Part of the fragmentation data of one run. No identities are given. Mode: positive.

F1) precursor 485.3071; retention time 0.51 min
moz: [67.0422, 84.0821, 86.0948, 101.1099, 110.0700, 129.0629, 129.1023, 130.0881, 131.1173, 147.1133, 166.0718, 172.1419, 173.0455, 189.0890, 191.1118, 202.0847, 223.1222, 223.1529, 224.1568, 225.1231, 226.1577, 235.1185, 242.1483, 244.1637, 245.1658, 249.0199, 255.0668, 284.0492, 287.0678, 298.1357, 341.1096, 352.0403, 354.2154, 355.2028, 356.1380, 485.3112]
height: [10, 18, 22, 10, 17, 10, 17, 10, 36, 20, 10, 10, 10, 10, 10, 13, 10, 15, 11, 19, 20, 11, 12, 100, 23, 14, 11, 10, 10, 10, 11, 14, 14, 21, 14, 35]

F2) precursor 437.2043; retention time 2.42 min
moz: [84.0780, 99.8526, 102.0525, 110.0715, 115.0873, 119.0563, 130.0486, 135.0932, 136.0757, 137.0792, 138.0716, 143.1156, 147.0703, 149.0648, 156.0760, 157.0720, 157.1371, 173.9228, 181.1059, 185.1759, 188.0698, 189.0760, 190.0767, 190.1184, 203.1023, 205.0967, 207.1141, 224.0438, 230.1099, 258.1451, 270.1191, 276.0916, 325.1323, 361.1342, 365.1732, 410.1259]
height: [8, 7, 7, 20, 7, 9, 13, 9, 100, 7, 7, 7, 9, 11, 15, 7, 8, 7, 8, 7, 39, 16, 8, 7, 99, 17, 39, 9, 10, 8, 8, 7, 7, 8, 11, 7]

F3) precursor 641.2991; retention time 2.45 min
moz: [93.9570, 106.0505, 110.0704, 129.0962, 133.0584, 140.0738, 141.0047, 147.0777, 180.2106, 188.0715, 195.0749, 203.1033, 204.1062, 230.1173, 230.1614, 244.1252, 248.1514, 253.1215, 266.1610, 314.1682, 357.1861, 362.1969, 414.2349, 418.1485, 437.2058, 442.2675, 469.2692, 481.1124, 496.2159, 524.1879, 526.2471, 526.2920, 555.2448, 638.3346, 639.3258, 641.2984]
height: [17, 15, 29, 15, 15, 15, 14, 14, 16, 26, 14, 100, 22, 25, 15, 27, 28, 16, 35, 15, 28, 17, 20, 14, 19, 29, 14, 14, 19, 15, 15, 14, 16, 17, 14, 17]

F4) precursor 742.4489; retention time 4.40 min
moz: [60.0590, 120.0798, 130.1053, 213.1265, 215.1383, 231.1062, 244.1284, 245.1434, 324.1580, 326.1650, 342.1942, 372.2228, 377.2370, 403.6938, 439.0704, 454.2495, 473.2753, 474.2734, 475.0181, 475.2676, 475.3091, 497.2433, 499.1513, 564.3391, 572.3430, 573.2857, 600.3528, 609.3354, 629.6345, 644.3350, 651.3361, 687.3759, 725.3538, 739.3993, 740.4285, 742.4462]
height: [7, 7, 7, 15, 12, 7, 15, 7, 7, 9, 7, 8, 7, 7, 8, 9, 100, 17, 7, 10, 7, 7, 7, 8, 14, 7, 8, 7, 7, 7, 8, 7, 12, 12, 9, 18]

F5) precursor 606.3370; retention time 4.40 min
moz: [116.0705, 120.0797, 129.1036, 141.0683, 182.0780, 185.1642, 187.1109, 204.2581, 212.0990, 213.1597, 215.1013, 229.1538, 230.1117, 230.1574, 244.1223, 244.1783, 245.1095, 299.1373, 326.2121, 328.2331, 345.1536, 350.1354, 360.1841, 365.2130, 400.2223, 402.7357, 420.2101, 429.2275, 439.2917, 440.2584, 443.2312, 474.2731, 492.2600, 538.3619, 540.3355, 555.3082]
height: [71, 24, 21, 17, 17, 22, 21, 17, 22, 30, 18, 100, 24, 28, 18, 18, 30, 18, 33, 21, 17, 21, 25, 21, 18, 17, 17, 24, 19, 23, 26, 17, 22, 18, 17, 20]

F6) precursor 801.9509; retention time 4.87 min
moz: [166.0838, 175.0361, 183.1148, 183.1471, 200.1422, 235.1551, 266.1995, 280.1993, 326.2155, 344.1839, 360.1921, 360.3333, 361.1956, 368.2865, 373.1849, 381.2437, 405.2128, 455.2582, 473.2738, 496.2949, 517.8209, 549.2300, 553.9596, 572.3196, 620.2961, 620.3578, 627.3566, 638.3386, 638.3696, 696.5710, 707.4054, 729.3732, 761.0203, 778.7981, 778.9146, 783.9605]
height: [6, 8, 9, 6, 6, 7, 6, 6, 6, 8, 100, 8, 18, 10, 11, 9, 6, 7, 6, 7, 8, 7, 8, 6, 6, 7, 8, 7, 8, 7, 7, 7, 6, 7, 7, 8]

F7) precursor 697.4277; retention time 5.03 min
moz: [86.0968, 94.1323, 101.0200, 102.0697, 124.0834, 137.8730, 154.9146, 175.0308, 177.0962, 187.0851, 187.1504, 194.9315, 197.1303, 197.1682, 229.1562, 245.1065, 245.1312, 262.1574, 263.1432, 279.1620, 318.0592, 343.1822, 360.1876, 376.2248, 379.3751, 404.4368, 427.2498, 452.7337, 453.1833, 472.7977, 473.2726, 474.2761, 474.3595, 475.2837, 540.0673, 665.8263]
height: [17, 21, 18, 16, 19, 16, 16, 26, 17, 17, 16, 18, 21, 33, 21, 15, 23, 19, 15, 16, 15, 17, 23, 35, 16, 15, 18, 17, 26, 16, 100, 91, 20, 27, 19, 17]

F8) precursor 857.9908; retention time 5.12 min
moz: [205.1513, 263.1306, 331.1642, 342.1794, 344.1762, 360.1887, 376.2337, 377.2268, 409.2458, 429.2867, 453.2799, 473.2767, 474.2767, 474.3484, 476.2756, 481.2604, 496.3086, 516.7996, 517.2758, 538.2122, 565.3278, 572.3463, 573.3287, 581.1330, 590.6459, 601.3316, 638.3646, 643.9972, 666.9966, 688.3951, 691.2773, 722.0958, 753.4662, 830.2850, 832.7442, 849.4677]
height: [6, 6, 6, 5, 5, 7, 6, 7, 11, 5, 6, 100, 33, 6, 6, 5, 8, 6, 10, 6, 7, 6, 9, 6, 5, 6, 8, 6, 6, 6, 6, 5, 6, 7, 6, 6]

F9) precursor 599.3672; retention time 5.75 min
moz: [80.9487, 84.0835, 95.0915, 109.0994, 123.1136, 135.0101, 137.1296, 141.0708, 155.0237, 157.1572, 176.0636, 202.1076, 216.1258, 234.9177, 239.1075, 263.9634, 269.9724, 272.9562, 274.9666, 284.1233, 299.2589, 300.2599, 301.1799, 314.9792, 320.9664, 321.1837, 387.2492, 418.0144, 423.9900, 463.0200, 472.9454, 483.0722, 487.8817, 499.2984, 536.3739, 582.3512]
height: [11, 8, 11, 22, 8, 9, 8, 12, 7, 9, 8, 8, 9, 9, 8, 8, 7, 8, 9, 8, 100, 15, 10, 7, 8, 8, 10, 8, 12, 8, 7, 8, 7, 9, 9, 8]

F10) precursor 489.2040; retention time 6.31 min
moz: [124.8933, 131.0008, 133.0905, 138.1301, 139.0170, 145.0223, 145.0462, 149.0108, 167.0266, 172.9411, 174.7996, 195.0045, 207.0721, 210.9635, 219.1376, 228.9706, 233.0869, 239.7749, 246.9787, 247.0165, 248.9731, 260.9681, 268.9639, 276.8752, 295.1896, 296.1194, 299.2575, 300.2903, 311.2051, 323.1194, 350.1949, 356.0974, 374.2354, 397.1607, 400.9069, 415.1682]
height: [18, 48, 15, 15, 15, 15, 19, 33, 15, 17, 15, 48, 20, 15, 17, 49, 14, 18, 100, 15, 15, 17, 15, 17, 14, 18, 40, 15, 15, 15, 17, 16, 18, 77, 15, 34]

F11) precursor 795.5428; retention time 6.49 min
moz: [117.0922, 120.0796, 135.0031, 151.0006, 158.1305, 166.0928, 176.1347, 177.0434, 178.0765, 191.0982, 215.1331, 234.1777, 269.1855, 331.0087, 337.1566, 337.3172, 373.2054, 382.9149, 397.0867, 406.1581, 451.2084, 453.1910, 478.1950, 502.2073, 516.2302, 553.3519, 568.2698, 592.8268, 599.0726, 605.1310, 677.3508, 689.9659, 758.8124, 791.6276, 793.0657, 795.5433]
height: [13, 11, 9, 10, 11, 7, 8, 8, 9, 11, 12, 9, 7, 9, 9, 10, 14, 7, 15, 10, 10, 7, 13, 9, 8, 9, 8, 8, 9, 9, 8, 9, 8, 8, 8, 100]

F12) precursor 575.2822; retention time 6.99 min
moz: [98.0649, 112.9963, 128.1040, 130.1122, 151.0080, 191.0818, 193.0406, 198.8621, 198.9041, 201.1280, 208.1523, 240.1352, 254.0078, 257.1477, 276.1678, 277.2160, 298.2682, 308.9927, 323.9292, 324.2262, 328.2513, 351.1964, 355.2426, 376.2456, 376.9825, 407.2005, 419.2752, 443.1959, 449.2639, 455.3336, 464.3383, 481.2097, 482.1986, 489.2173, 573.7288, 575.2833]
height: [11, 15, 9, 13, 9, 12, 11, 12, 8, 12, 11, 14, 17, 17, 9, 10, 10, 12, 10, 11, 10, 10, 12, 9, 13, 12, 9, 10, 10, 16, 14, 18, 13, 14, 13, 100]

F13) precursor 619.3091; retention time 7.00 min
moz: [106.0832, 117.9629, 119.9229, 136.9225, 149.0551, 210.8539, 228.1420, 247.2353, 265.2244, 274.0904, 300.8867, 315.1979, 334.0248, 337.9639, 341.2721, 371.1576, 371.8473, 384.2310, 395.4802, 417.0475, 436.0268, 457.9689, 464.0128, 471.2305, 476.2193, 481.1864, 488.2548, 499.3783, 516.1536, 516.3524, 558.3343, 573.8478, 576.3077, 616.0955, 617.4038, 619.3088]
height: [14, 9, 9, 9, 9, 11, 12, 9, 12, 10, 11, 13, 14, 11, 9, 13, 8, 9, 9, 9, 15, 13, 9, 9, 10, 9, 9, 9, 9, 11, 9, 12, 9, 10, 13, 100]

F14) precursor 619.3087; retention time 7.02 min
moz: [115.0383, 170.9937, 171.1133, 211.1338, 216.1373, 257.8813, 264.1505, 277.2191, 283.1822, 286.0901, 287.1401, 300.0732, 301.0485, 341.2645, 352.9978, 362.8930, 362.9915, 376.2544, 383.9697, 386.3066, 397.2808, 399.0301, 410.2910, 410.9153, 418.8394, 426.0962, 461.2118, 487.2359, 490.8672, 499.3778, 505.1652, 516.5688, 539.3424, 540.0213, 580.9171, 619.3083]
height: [10, 10, 12, 10, 14, 9, 14, 11, 13, 10, 12, 10, 9, 10, 9, 10, 10, 11, 12, 11, 10, 15, 12, 12, 10, 14, 10, 10, 9, 11, 9, 9, 10, 8, 9, 100]

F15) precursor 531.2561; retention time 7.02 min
moz: [100.0752, 119.0818, 203.0269, 207.0806, 207.9741, 234.9753, 281.3520, 288.8944, 305.1984, 311.0888, 313.1223, 321.0195, 323.2745, 330.2350, 363.1127, 375.2550, 381.3137, 401.0420, 406.1499, 408.9109, 411.3144, 412.3203, 419.2668, 420.9781, 437.1955, 438.1908, 441.1765, 442.1625, 443.2709, 451.3054, 452.3152, 464.1109, 473.2865, 481.2185, 504.3970, 531.2584]
height: [12, 12, 10, 10, 9, 7, 10, 11, 10, 12, 12, 12, 9, 8, 10, 9, 11, 10, 7, 8, 7, 14, 8, 10, 22, 20, 9, 9, 8, 22, 11, 16, 11, 12, 9, 100]

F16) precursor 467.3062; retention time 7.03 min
moz: [117.0894, 134.0853, 164.9189, 197.1304, 198.2149, 198.9713, 242.9496, 266.0796, 269.1267, 280.1794, 291.0508, 294.9641, 307.0558, 325.0032, 333.1423, 334.9917, 338.9804, 339.1744, 348.9347, 353.0426, 354.9277, 356.0109, 369.0539, 372.9211, 380.3826, 382.9848, 385.2896, 386.2932, 387.3030, 392.9696, 407.2163, 416.2600, 462.2370, 464.8007, 465.2851, 467.3081]
height: [11, 13, 7, 9, 11, 6, 7, 9, 8, 7, 7, 9, 7, 11, 8, 8, 7, 11, 7, 9, 8, 8, 13, 9, 10, 9, 100, 28, 14, 7, 8, 6, 8, 12, 13, 33]

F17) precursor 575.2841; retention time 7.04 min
moz: [117.0922, 134.0831, 161.0072, 175.0336, 177.1096, 225.1462, 250.9721, 291.8044, 296.9923, 302.9626, 309.1670, 314.1469, 317.8788, 326.9847, 327.0997, 332.8708, 349.2878, 352.2626, 353.9959, 356.9720, 359.2253, 375.8061, 406.9117, 409.2690, 420.2730, 446.9494, 455.3326, 456.3367, 481.2167, 495.3329, 525.2399, 546.3226, 568.8679, 572.4533, 573.4288, 575.2817]
height: [7, 10, 9, 8, 18, 8, 12, 10, 7, 9, 7, 8, 10, 8, 7, 7, 8, 8, 10, 7, 8, 9, 7, 9, 10, 10, 18, 8, 9, 9, 8, 8, 9, 7, 10, 100]

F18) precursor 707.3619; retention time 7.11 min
moz: [130.8479, 224.9346, 284.9550, 296.8076, 300.1493, 300.1904, 301.2731, 316.0704, 322.3391, 337.2627, 339.1602, 346.0261, 387.2493, 443.2296, 464.0558, 464.2357, 474.3862, 502.9253, 505.4339, 533.1514, 572.6868, 586.9803, 587.4283, 587.4620, 605.4299, 606.4365, 607.4261, 627.2581, 629.1415, 630.8580, 635.0641, 663.3568, 699.7816, 702.6085, 705.3301, 707.3633]
height: [4, 6, 5, 4, 7, 9, 8, 5, 8, 6, 5, 7, 6, 5, 6, 5, 6, 4, 6, 6, 6, 4, 4, 6, 5, 5, 4, 4, 5, 4, 7, 4, 5, 5, 6, 100]

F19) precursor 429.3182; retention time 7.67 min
moz: [84.0798, 95.0857, 107.0889, 129.0712, 129.1051, 139.0475, 142.9447, 174.1931, 196.8656, 211.0589, 225.0569, 243.2350, 244.0949, 244.2251, 254.0839, 265.0432, 272.0275, 275.1315, 278.8270, 285.2000, 299.2682, 300.2560, 301.3456, 303.1808, 309.2755, 324.3480, 325.3405, 327.0783, 327.1502, 328.2910, 339.2150, 342.3159, 373.2210, 422.7424, 427.2052, 429.3198]
height: [16, 15, 8, 10, 20, 14, 12, 9, 12, 12, 15, 10, 14, 10, 17, 12, 10, 14, 11, 17, 16, 11, 9, 10, 10, 10, 10, 11, 9, 16, 9, 15, 11, 12, 11, 100]

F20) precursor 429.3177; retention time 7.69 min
moz: [82.9517, 110.0656, 111.0857, 115.0327, 142.9376, 147.1175, 162.9998, 178.0025, 185.1329, 199.8053, 201.1338, 205.9496, 224.2048, 248.9044, 269.1402, 297.9698, 300.9834, 301.1180, 302.9560, 310.2834, 324.3294, 333.1065, 336.8796, 337.0949, 337.2154, 347.2513, 349.1877, 353.1179, 371.1042, 371.9012, 387.1359, 394.1059, 413.8832, 425.0715, 427.2178, 429.3195]
height: [6, 6, 6, 7, 6, 5, 5, 7, 6, 6, 5, 4, 3, 4, 5, 4, 3, 4, 6, 5, 11, 7, 7, 5, 4, 7, 6, 7, 5, 7, 6, 3, 9, 4, 13, 100]

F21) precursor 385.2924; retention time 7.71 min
moz: [102.0839, 109.1066, 124.1149, 130.1530, 135.0864, 136.0586, 141.0898, 141.9908, 143.0898, 198.0305, 229.0018, 240.9740, 248.9827, 249.2651, 258.9298, 272.1588, 280.9357, 292.9774, 303.9602, 314.1648, 324.2443, 324.3294, 325.3217, 327.6539, 328.0859, 347.2142, 352.4084, 364.2126, 368.7107, 374.0396, 383.0009, 385.2906]
height: [8, 13, 13, 7, 13, 10, 11, 18, 16, 10, 13, 10, 10, 13, 8, 10, 9, 12, 9, 9, 10, 33, 16, 6, 10, 15, 14, 8, 12, 10, 16, 100]

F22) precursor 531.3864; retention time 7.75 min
moz: [80.9487, 91.0546, 127.0881, 139.0335, 167.1451, 174.9996, 177.0146, 218.1325, 234.9544, 251.0168, 277.2096, 282.8950, 284.2573, 297.2359, 316.1306, 333.2771, 343.1994, 358.1978, 365.1997, 366.1843, 367.1436, 382.8998, 393.4314, 408.2405, 410.8515, 413.2606, 435.2886, 438.5089, 439.1960, 461.2509, 466.8566, 471.2449, 474.2911, 485.3253, 529.3893, 531.3842]
height: [16, 13, 13, 14, 17, 13, 12, 12, 13, 11, 12, 9, 11, 12, 9, 11, 10, 18, 10, 12, 8, 9, 8, 12, 12, 12, 12, 14, 8, 8, 10, 16, 9, 9, 13, 100]

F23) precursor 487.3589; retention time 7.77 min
moz: [107.0045, 135.0424, 175.0363, 191.1285, 200.9053, 223.0452, 239.0213, 241.8541, 263.2274, 283.0385, 283.2627, 283.7982, 284.1835, 291.1934, 305.9666, 314.8979, 315.2614, 329.3146, 331.1824, 341.9738, 349.3286, 369.0197, 389.2585, 413.4259, 418.8234, 424.1249, 429.2867, 434.8196, 487.3578]
height: [17, 13, 11, 11, 12, 14, 10, 10, 13, 11, 10, 7, 7, 14, 12, 7, 9, 18, 11, 7, 14, 8, 11, 9, 5, 8, 6, 7, 100]

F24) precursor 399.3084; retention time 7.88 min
moz: [102.0538, 110.0719, 153.9958, 154.9446, 162.0495, 189.0320, 204.1249, 211.0388, 242.2905, 256.0271, 285.1095, 291.9406, 296.2942, 299.2512, 312.0719, 315.1558, 355.2092, 396.0065, 397.2101, 399.3094]
height: [8, 6, 6, 6, 11, 9, 11, 11, 4, 6, 10, 5, 5, 6, 4, 6, 5, 5, 11, 100]

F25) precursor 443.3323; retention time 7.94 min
moz: [71.0694, 91.0563, 140.0500, 141.0540, 150.1321, 168.9771, 175.0334, 186.8269, 191.0184, 193.0404, 209.1366, 242.0023, 244.1004, 245.2198, 247.0006, 255.1398, 255.2319, 263.0690, 267.0662, 275.1146, 283.2690, 340.3251, 348.1996, 349.3245, 357.0542, 359.2136, 377.0283, 414.9062, 431.9635, 443.3338]
height: [14, 13, 11, 8, 11, 12, 7, 16, 9, 10, 13, 8, 10, 9, 13, 8, 6, 8, 11, 7, 10, 12, 13, 9, 13, 11, 5, 9, 8, 100]

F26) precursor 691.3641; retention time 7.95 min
moz: [130.0848, 137.0991, 140.0689, 217.0968, 233.1230, 233.8825, 237.2203, 239.2362, 242.2961, 257.0199, 264.1180, 270.2398, 283.0583, 283.2824, 286.0394, 336.8752, 336.9446, 367.1961, 402.8352, 421.3287, 423.3469, 425.2165, 426.2138, 462.1855, 474.8445, 505.0487, 522.4407, 551.4958, 552.5100, 553.5712, 571.2214, 573.3519, 576.5170, 660.1747, 689.4415, 691.3597]
height: [12, 15, 10, 10, 12, 13, 11, 9, 8, 13, 12, 13, 8, 8, 12, 9, 10, 10, 10, 12, 10, 22, 10, 11, 9, 13, 9, 23, 9, 9, 10, 10, 11, 10, 10, 100]

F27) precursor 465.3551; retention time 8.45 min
moz: [106.9658, 139.0385, 154.9424, 162.0548, 165.0625, 168.1235, 181.0901, 203.1665, 206.0898, 212.2337, 223.1053, 224.0654, 237.1448, 239.1481, 251.1650, 269.8000, 272.2020, 311.2967, 312.1392, 317.2527, 326.8096, 353.2323, 354.2454, 354.7418, 356.7477, 360.9957, 368.3510, 379.9228, 392.8843, 435.2853, 446.3878, 451.2056, 461.0299, 462.3370, 463.3036, 465.3562]
height: [8, 9, 11, 14, 9, 7, 11, 10, 9, 8, 12, 7, 7, 11, 11, 6, 8, 23, 8, 10, 9, 10, 9, 8, 10, 10, 9, 6, 8, 10, 7, 8, 6, 7, 7, 100]

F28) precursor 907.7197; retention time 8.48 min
moz: [136.0308, 202.9536, 242.2781, 242.8385, 268.8891, 270.9893, 304.8412, 305.9668, 323.1071, 353.2636, 389.0941, 391.3089, 404.3617, 422.0522, 462.3531, 463.3197, 464.1331, 465.3544, 466.3568, 466.4464, 466.9588, 467.3599, 469.1058, 482.8278, 531.0971, 564.8075, 577.2106, 582.8409, 591.5359, 617.3796, 629.4210, 636.5582, 663.4645, 664.4532, 744.2082, 847.3280]
height: [4, 4, 4, 4, 5, 4, 5, 4, 5, 3, 4, 4, 5, 4, 4, 4, 5, 100, 27, 6, 5, 12, 4, 5, 5, 4, 4, 4, 4, 4, 5, 4, 4, 5, 4, 4]

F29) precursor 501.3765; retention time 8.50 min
moz: [81.8797, 121.0205, 133.0998, 134.0694, 158.1557, 160.1042, 167.0680, 175.0328, 184.8868, 191.0215, 193.0574, 221.0636, 226.9547, 271.0285, 283.2529, 396.2280, 399.2292, 400.2427, 457.2719, 457.5014, 461.2509, 465.3544, 466.3799, 467.1100, 467.3077, 498.2686, 498.3857, 501.3765]
height: [14, 13, 11, 12, 9, 9, 12, 5, 12, 5, 14, 8, 10, 9, 9, 11, 9, 8, 11, 12, 12, 9, 6, 9, 9, 10, 12, 100]

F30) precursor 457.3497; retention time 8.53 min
moz: [133.1044, 147.1128, 151.1108, 155.1080, 176.0592, 181.1246, 181.2129, 184.8869, 201.1114, 231.2214, 261.0005, 271.2054, 273.0977, 277.2163, 295.1866, 355.3592, 375.2866, 421.7420, 435.3676, 442.8240, 455.3610, 457.3494]
height: [4, 7, 6, 4, 6, 6, 4, 3, 7, 7, 6, 4, 4, 5, 4, 5, 8, 4, 6, 4, 4, 100]

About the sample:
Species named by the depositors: Homo sapiens
MS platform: maXis
Preparation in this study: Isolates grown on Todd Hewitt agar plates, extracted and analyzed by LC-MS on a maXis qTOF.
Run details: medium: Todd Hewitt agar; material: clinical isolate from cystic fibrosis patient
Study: CF Strains Todd Hewitt Agar
